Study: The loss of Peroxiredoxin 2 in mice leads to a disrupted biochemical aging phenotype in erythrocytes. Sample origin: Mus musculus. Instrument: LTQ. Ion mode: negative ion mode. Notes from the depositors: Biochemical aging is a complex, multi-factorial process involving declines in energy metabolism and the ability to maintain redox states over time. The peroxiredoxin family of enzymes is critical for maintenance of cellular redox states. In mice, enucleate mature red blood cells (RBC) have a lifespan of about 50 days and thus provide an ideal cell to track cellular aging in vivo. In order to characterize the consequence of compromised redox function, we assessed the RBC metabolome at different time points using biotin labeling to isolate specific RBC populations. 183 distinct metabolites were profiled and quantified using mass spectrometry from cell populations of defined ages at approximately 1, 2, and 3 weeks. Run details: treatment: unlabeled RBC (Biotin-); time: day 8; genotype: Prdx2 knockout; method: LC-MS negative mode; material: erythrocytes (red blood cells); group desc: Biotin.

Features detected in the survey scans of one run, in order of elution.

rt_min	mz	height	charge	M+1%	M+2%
5.97	738.3	4.3e3	-	-	-
5.98	131.1	1.5e4	-	-	-
5.98	582.0	1.4e4	1	50	27
5.98	127.2	9.1e3	-	-	-
5.98	420.9	7.6e3	-	-	-
5.98	507.5	7.3e3	-	-	-
5.98	296.3	6.6e3	-	-	-
5.98	395.4	6.4e3	-	-	-
5.98	484.4	3.9e3	-	-	-
5.98	803.7	3.1e3	-	-	-
5.98	288.4	2.5e3	-	-	-
5.98	162.1	1.3e4	-	-	-
5.98	401.3	1.2e4	-	-	-
5.98	368.5	1.1e4	-	-	-
5.98	855.3	6.6e3	-	-	-
5.98	360.5	6.0e3	-	-	-
5.98	566.4	5.7e3	1	54	-
5.98	276.1	5.3e3	-	-	-
5.98	653.9	4.8e3	-	-	-
5.98	896.1	4.2e3	-	-	-
5.98	337.1	3.7e3	-	-	-
5.98	457.4	3.7e3	-	-	-
5.99	280.4	1.0e4	-	-	-
5.99	710.5	6.9e3	-	-	-
5.99	413.9	6.3e3	-	-	-
5.99	386.7	5.7e3	-	-	-
5.99	840.4	4.7e3	-	-	-
5.99	841.4	4.6e3	-	-	-
5.99	682.9	4.4e3	-	-	-
5.99	701.4	4.2e3	1	69	-
5.99	456.4	4.0e3	-	-	-
5.99	735.6	3.7e3	-	-	-
6.00	400.0	9.2e3	-	-	-
6.00	140.3	5.5e3	-	-	-
6.00	469.2	5.2e3	-	-	-
6.00	263.3	5.1e3	-	-	-
6.00	879.7	4.7e3	-	-	-
6.00	675.8	3.6e3	-	-	-
6.00	400.5	1.2e4	-	-	-
6.00	889.2	1.1e4	-	-	-
6.00	632.7	1.1e4	-	-	-
6.00	419.4	1.1e4	-	-	-
6.00	225.2	9.4e3	-	-	-
6.00	830.2	8.6e3	-	-	-
6.00	357.2	8.5e3	-	-	-
6.00	654.8	7.2e3	-	-	-
6.00	537.6	6.4e3	-	-	-
6.00	487.1	6.1e3	-	-	-
6.00	681.4	5.3e3	-	-	-
6.00	498.6	4.3e3	-	-	-
6.00	414.4	4.3e3	-	-	-
6.00	525.3	3.4e3	-	-	-
6.00	470.1	3.3e3	-	-	-
6.00	438.7	3.3e3	-	-	-
6.00	688.3	3.0e3	-	-	-
6.00	526.5	2.5e3	-	-	-
6.01	693.7	1.0e4	-	-	-
6.01	639.5	8.5e3	-	-	-
6.01	715.4	6.9e3	-	-	-
6.01	432.4	6.2e3	-	-	-
6.01	849.3	5.9e3	-	-	-
6.01	130.2	5.9e3	-	-	-
6.01	324.3	5.6e3	-	-	-
6.01	455.6	4.1e3	-	-	-
6.01	478.6	4.0e3	-	-	-
6.01	627.1	3.8e3	-	-	-
6.01	545.7	3.1e3	-	-	-
6.01	454.5	2.6e3	-	-	-
6.02	372.2	9.3e3	-	-	-
6.02	174.1	7.0e3	-	-	-
6.02	287.4	4.0e3	-	-	-
6.02	510.4	3.1e3	-	-	-
6.03	845.4	1.5e4	-	-	-
6.03	660.7	1.2e4	-	-	-
6.03	366.4	8.1e3	-	-	-
6.03	352.5	7.4e3	-	-	-
6.03	226.3	6.2e3	-	-	-
6.03	913.5	5.9e3	-	-	-
6.03	376.2	5.7e3	-	-	-
6.03	321.5	4.8e3	-	-	-
6.03	235.2	4.4e3	-	-	-
6.03	370.0	4.2e3	-	-	-
6.03	450.6	2.8e3	-	-	-
6.03	569.4	8.1e3	-	-	-
6.03	267.3	7.9e3	-	-	-
6.03	431.4	5.4e3	-	-	-
6.03	732.7	5.3e3	-	-	-
6.03	437.4	5.0e3	-	-	-
6.03	391.3	4.2e3	-	-	-
6.03	433.4	3.9e3	-	-	-
6.04	314.3	1.3e4	-	-	-
6.04	182.2	8.9e3	-	-	-
6.04	907.5	7.4e3	-	-	-
6.04	909.9	7.1e3	-	-	-
6.04	678.3	6.4e3	-	-	-
6.04	890.3	5.1e3	-	-	-
6.04	904.7	4.8e3	-	-	-
6.04	682.1	3.9e3	-	-	-
6.04	218.2	3.7e3	-	-	-
6.04	110.1	2.8e3	-	-	-
6.04	933.1	2.7e3	-	-	-
6.04	383.6	2.7e3	-	-	-
6.04	944.7	2.6e3	-	-	-
6.04	399.0	1.3e4	-	-	-
6.04	689.9	8.8e3	-	-	-
6.04	707.5	8.5e3	-	-	-
6.04	272.3	5.2e3	-	-	-
6.04	238.3	4.6e3	-	-	-
6.04	823.6	3.4e3	-	-	-
6.04	266.3	3.1e3	-	-	-
6.04	813.6	2.3e3	-	-	-
6.05	871.6	1.3e4	-	-	-
6.05	869.4	6.8e3	-	-	-
6.05	879.4	6.5e3	-	-	-
6.05	909.4	6.4e3	-	-	-
6.05	160.1	6.1e3	-	-	-
6.05	362.9	5.4e3	-	-	-
6.05	342.6	4.8e3	-	-	-
6.05	216.3	4.5e3	-	-	-
6.05	563.7	3.7e3	-	-	-
6.05	627.4	3.6e3	-	-	-
6.06	806.3	1.5e4	1	63	-
6.06	278.2	1.3e4	-	-	-
6.06	261.3	1.2e4	-	-	-
6.06	270.4	1.1e4	-	-	-
6.06	264.3	8.4e3	-	-	-
6.06	721.6	6.1e3	-	-	-
6.06	897.3	5.3e3	-	-	-
6.06	696.6	4.4e3	-	-	-
6.06	810.5	4.3e3	-	-	-
6.06	771.4	2.7e3	-	-	-
6.06	491.9	2.3e3	-	-	-
6.07	355.2	1.1e4	-	-	-
6.07	808.4	9.7e3	1	60	-
6.07	520.5	6.9e3	-	-	-
6.07	793.4	6.0e3	-	-	-
6.07	452.5	5.8e3	-	-	-
6.07	616.6	5.7e3	-	-	-
6.07	617.6	4.8e3	-	-	-
6.07	710.5	4.7e3	-	-	-
6.07	427.5	4.5e3	-	-	-
6.07	883.5	4.5e3	-	-	-
6.07	580.4	3.9e3	-	-	-
6.07	424.5	3.8e3	-	-	-
6.07	394.2	3.2e3	-	-	-
6.07	863.2	1.5e4	-	-	-
6.07	303.3	1.1e4	-	-	-
6.07	209.1	9.9e3	-	-	-
6.07	230.1	9.5e3	-	-	-
6.07	114.2	8.7e3	-	-	-
6.07	651.9	8.6e3	-	-	-
6.07	566.4	8.6e3	-	-	-
6.07	902.8	6.7e3	-	-	-
6.07	237.2	6.4e3	-	-	-
6.07	507.0	6.2e3	-	-	-
6.07	394.8	5.4e3	-	-	-
6.07	393.7	5.1e3	-	-	-
6.07	919.3	4.4e3	-	-	-
6.07	453.4	4.0e3	-	-	-
6.07	512.7	2.7e3	-	-	-
6.07	918.3	2.4e3	-	-	-
6.08	148.1	1.2e4	-	-	-
6.08	381.4	8.8e3	-	-	-
6.08	681.2	7.3e3	-	-	-
6.08	315.2	6.7e3	-	-	-
6.08	595.1	6.6e3	-	-	-
6.08	349.4	5.5e3	-	-	-
6.08	818.4	5.4e3	-	-	-
6.08	823.4	5.0e3	-	-	-
6.08	465.8	4.7e3	-	-	-
6.08	775.7	4.6e3	-	-	-
6.08	457.4	4.3e3	-	-	-
6.08	851.9	4.0e3	-	-	-
6.08	388.5	3.8e3	-	-	-
6.08	630.5	3.4e3	-	-	-
6.08	556.4	3.0e3	-	-	-
6.09	396.9	1.6e4	-	-	-
6.09	582.1	1.3e4	-	-	-
6.09	506.1	1.0e4	-	-	-
6.09	147.1	1.0e4	-	-	-
6.09	392.9	9.1e3	-	-	-
6.09	680.6	7.8e3	-	-	-
6.09	777.8	6.9e3	-	-	-
6.09	682.5	5.5e3	-	-	-
6.09	382.4	5.5e3	-	-	-
6.09	396.2	3.8e3	-	-	-
6.09	234.1	3.0e3	-	-	-
6.09	538.5	2.9e3	-	-	-
6.09	623.6	2.8e3	-	-	-
6.09	697.0	2.8e3	-	-	-
6.09	396.6	1.7e4	-	-	-
6.09	407.0	1.4e4	-	-	-
6.09	618.6	1.3e4	-	-	-
6.09	200.2	1.3e4	-	-	-
6.09	102.2	1.3e4	-	-	-
6.09	844.3	7.5e3	-	-	-
6.09	724.6	7.0e3	-	-	-
6.09	692.6	6.9e3	-	-	-
6.09	422.8	6.4e3	-	-	-
6.09	688.5	6.1e3	-	-	-
6.09	733.8	4.7e3	-	-	-
6.09	674.8	4.6e3	-	-	-
6.09	428.7	4.5e3	-	-	-
6.09	451.5	4.3e3	-	-	-
6.09	867.6	3.6e3	-	-	-
6.09	931.9	3.4e3	-	-	-
6.09	361.4	3.1e3	-	-	-
6.10	358.4	6.1e3	-	-	-
6.10	654.0	6.0e3	-	-	-
6.10	142.3	5.2e3	-	-	-
6.10	434.4	3.1e3	-	-	-
6.11	694.1	7.4e3	-	-	-
6.11	400.5	7.2e3	-	-	-
6.11	377.4	4.1e3	-	-	-
6.11	608.9	3.8e3	-	-	-
6.11	931.0	3.3e3	-	-	-
6.11	858.9	1.6e4	-	-	-
6.11	885.0	1.3e4	-	-	-
6.11	399.5	1.1e4	-	-	-
6.11	689.5	1.0e4	-	-	-
6.11	328.4	1.0e4	-	-	-
6.11	420.4	8.6e3	-	-	-
6.11	871.3	8.6e3	-	-	-
6.11	431.5	6.4e3	-	-	-
6.11	118.2	6.2e3	-	-	-
6.11	778.1	5.1e3	-	-	-
6.11	696.6	4.9e3	-	-	-
6.11	235.2	3.9e3	-	-	-
6.11	865.5	3.8e3	-	-	-
6.11	683.4	3.3e3	-	-	-
6.11	500.4	2.5e3	-	-	-
6.12	884.0	1.1e4	-	-	-
6.12	679.0	9.8e3	-	-	-
6.12	223.2	9.3e3	-	-	-
6.12	326.6	8.9e3	-	-	-
6.12	688.8	7.3e3	-	-	-
6.12	652.8	7.1e3	-	-	-
6.12	357.5	6.6e3	-	-	-
6.12	356.3	5.9e3	-	-	-
6.12	505.0	5.3e3	-	-	-
6.12	569.8	3.3e3	-	-	-
6.13	690.8	9.2e3	-	-	-
6.13	369.3	7.3e3	-	-	-
6.13	903.8	7.2e3	1	68	-
6.13	423.6	6.8e3	-	-	-
6.13	909.6	6.2e3	-	-	-
6.13	609.7	5.9e3	1	60	-
6.13	803.6	5.5e3	-	-	-
6.13	338.4	5.4e3	-	-	-
6.13	360.4	5.3e3	-	-	-
6.13	710.4	4.6e3	-	-	-
6.13	263.2	4.2e3	-	-	-
6.13	829.5	3.2e3	-	-	-
6.13	647.7	1.7e4	-	-	-
6.13	864.1	9.5e3	-	-	-
6.13	881.3	8.4e3	-	-	-
6.13	414.8	8.0e3	-	-	-
6.13	868.2	8.0e3	-	-	-
6.13	392.1	7.7e3	-	-	-
6.13	731.6	7.0e3	-	-	-
6.13	639.7	6.5e3	-	-	-
6.13	890.3	6.3e3	-	-	-
6.13	302.4	6.1e3	-	-	-
6.13	707.2	6.1e3	-	-	-
6.13	507.8	5.2e3	-	-	-
6.13	344.1	4.7e3	-	-	-
6.13	156.2	4.4e3	-	-	-
6.13	535.6	3.4e3	-	-	-
6.13	521.5	3.3e3	-	-	-
6.13	246.2	3.3e3	-	-	-
6.13	945.3	3.1e3	-	-	-
6.14	373.5	1.4e4	-	-	-
6.14	664.7	1.1e4	-	-	-
6.14	819.1	8.7e3	-	-	-
6.14	239.2	7.7e3	-	-	-
6.14	633.7	7.0e3	-	-	-
6.14	651.7	6.8e3	-	-	-
6.14	843.8	5.1e3	-	-	-
6.14	389.1	4.6e3	-	-	-
6.14	247.1	4.5e3	-	-	-
6.14	715.5	4.2e3	-	-	-
6.14	780.4	4.0e3	-	-	-
6.15	665.9	9.0e3	-	-	-
6.15	564.6	8.0e3	1	54	-
6.15	652.5	7.1e3	-	-	-
6.15	310.4	6.6e3	-	-	-
6.15	286.5	6.2e3	-	-	-
6.15	749.6	4.6e3	-	-	-
6.15	495.4	4.3e3	-	-	-
6.15	704.8	4.0e3	-	-	-
6.15	504.5	3.4e3	-	-	-
6.15	920.6	3.3e3	-	-	-
6.16	298.4	1.6e4	-	-	-
6.16	354.8	8.5e3	-	-	-
6.16	842.2	7.8e3	-	-	-
6.16	869.0	6.5e3	-	-	-
6.16	720.6	6.4e3	-	-	-
6.16	324.8	5.4e3	-	-	-
6.16	701.6	4.3e3	-	-	-
6.16	202.2	4.1e3	-	-	-
6.16	817.3	3.5e3	-	-	-
6.16	706.9	3.4e3	-	-	-
6.16	629.5	2.0e3	-	-	-
6.16	766.5	1.2e4	-	-	-
6.16	878.0	1.2e4	-	-	-
6.16	708.8	9.5e3	-	-	-
6.16	420.1	6.9e3	-	-	-
6.16	721.7	6.3e3	-	-	-
6.16	694.6	6.1e3	-	-	-
6.16	479.3	5.1e3	-	-	-
6.16	222.2	4.9e3	-	-	-
6.16	850.2	4.9e3	-	-	-
6.16	305.3	4.7e3	-	-	-
6.16	287.3	4.5e3	-	-	-
6.16	748.7	3.8e3	-	-	-
6.16	307.3	3.5e3	-	-	-
6.17	152.1	1.3e4	-	-	-
6.17	374.0	9.8e3	-	-	-
6.17	880.1	9.5e3	-	-	-
6.17	300.4	9.2e3	-	-	-
6.17	195.1	7.8e3	-	-	-
6.17	400.8	6.9e3	-	-	-
6.17	355.3	6.0e3	-	-	-
6.17	882.3	5.8e3	-	-	-
6.17	678.0	5.6e3	-	-	-
6.17	692.6	5.4e3	-	-	-
6.17	291.3	4.9e3	-	-	-
6.17	867.3	4.8e3	-	-	-
6.17	725.5	4.1e3	-	-	-
6.17	626.8	3.4e3	-	-	-
6.17	234.2	3.2e3	-	-	-
6.17	491.2	3.1e3	-	-	-
6.18	398.8	1.4e4	-	-	-
6.18	327.1	1.0e4	-	-	-
6.18	709.3	7.1e3	-	-	-
6.18	370.5	5.5e3	-	-	-
6.18	844.6	5.5e3	-	-	-
6.18	708.3	5.2e3	-	-	-
6.18	668.5	5.2e3	-	-	-
6.18	787.6	5.0e3	-	-	-
6.18	432.4	4.2e3	-	-	-
6.18	640.7	3.8e3	-	-	-
6.18	236.1	3.7e3	-	-	-
6.18	304.3	3.3e3	-	-	-
6.18	796.6	3.2e3	-	-	-
6.18	812.3	2.3e3	-	-	-
6.18	526.3	1.5e4	-	-	-
6.18	666.8	7.9e3	-	-	-
6.18	420.6	6.5e3	-	-	-
6.18	397.9	5.3e3	-	-	-
6.18	537.8	5.1e3	-	-	-
6.18	709.7	4.3e3	-	-	-
6.18	810.5	3.7e3	-	-	-
6.18	224.2	3.4e3	-	-	-
6.18	625.0	3.1e3	-	-	-
6.18	675.7	2.7e3	-	-	-
6.19	691.9	1.1e4	-	-	-
6.19	693.7	9.6e3	-	-	-
6.19	592.6	9.4e3	-	-	-
6.19	552.6	7.0e3	1	53	-
6.19	705.9	7.0e3	-	-	-
6.19	505.4	6.2e3	-	-	-
6.19	401.3	5.4e3	-	-	-
6.19	357.2	5.3e3	-	-	-
6.19	736.4	5.3e3	-	-	-
6.19	440.3	4.9e3	-	-	-
6.19	413.9	4.7e3	-	-	-
6.19	915.6	4.1e3	-	-	-
6.19	627.7	3.6e3	-	-	-
6.19	379.2	3.6e3	-	-	-
6.19	368.5	3.3e3	-	-	-
6.19	361.2	2.7e3	-	-	-
6.19	819.5	8.2e3	-	-	-
6.19	930.7	6.0e3	-	-	-
6.19	382.7	5.8e3	-	-	-
6.19	354.3	4.8e3	-	-	-
6.19	693.3	4.5e3	-	-	-
6.19	442.4	4.3e3	-	-	-
6.19	620.0	4.0e3	-	-	-
6.19	911.1	3.9e3	-	-	-
6.19	462.5	3.3e3	-	-	-
6.19	522.6	2.6e3	-	-	-
6.19	777.3	2.6e3	-	-	-
6.20	719.6	1.3e4	-	-	-
6.20	885.2	1.2e4	-	-	-
6.20	406.2	1.1e4	-	-	-
6.20	400.2	8.6e3	-	-	-
6.20	664.9	8.0e3	-	-	-
6.20	595.2	6.1e3	-	-	-
6.20	476.6	5.5e3	-	-	-
6.20	661.7	5.4e3	-	-	-
6.20	216.6	4.4e3	-	-	-
6.20	571.8	4.4e3	-	-	-
6.20	453.4	3.7e3	-	-	-
6.20	494.7	3.7e3	-	-	-
6.20	535.7	3.6e3	-	-	-
6.20	778.5	3.3e3	-	-	-
6.20	427.8	3.3e3	-	-	-
6.20	512.9	3.1e3	-	-	-
6.20	840.7	2.9e3	-	-	-
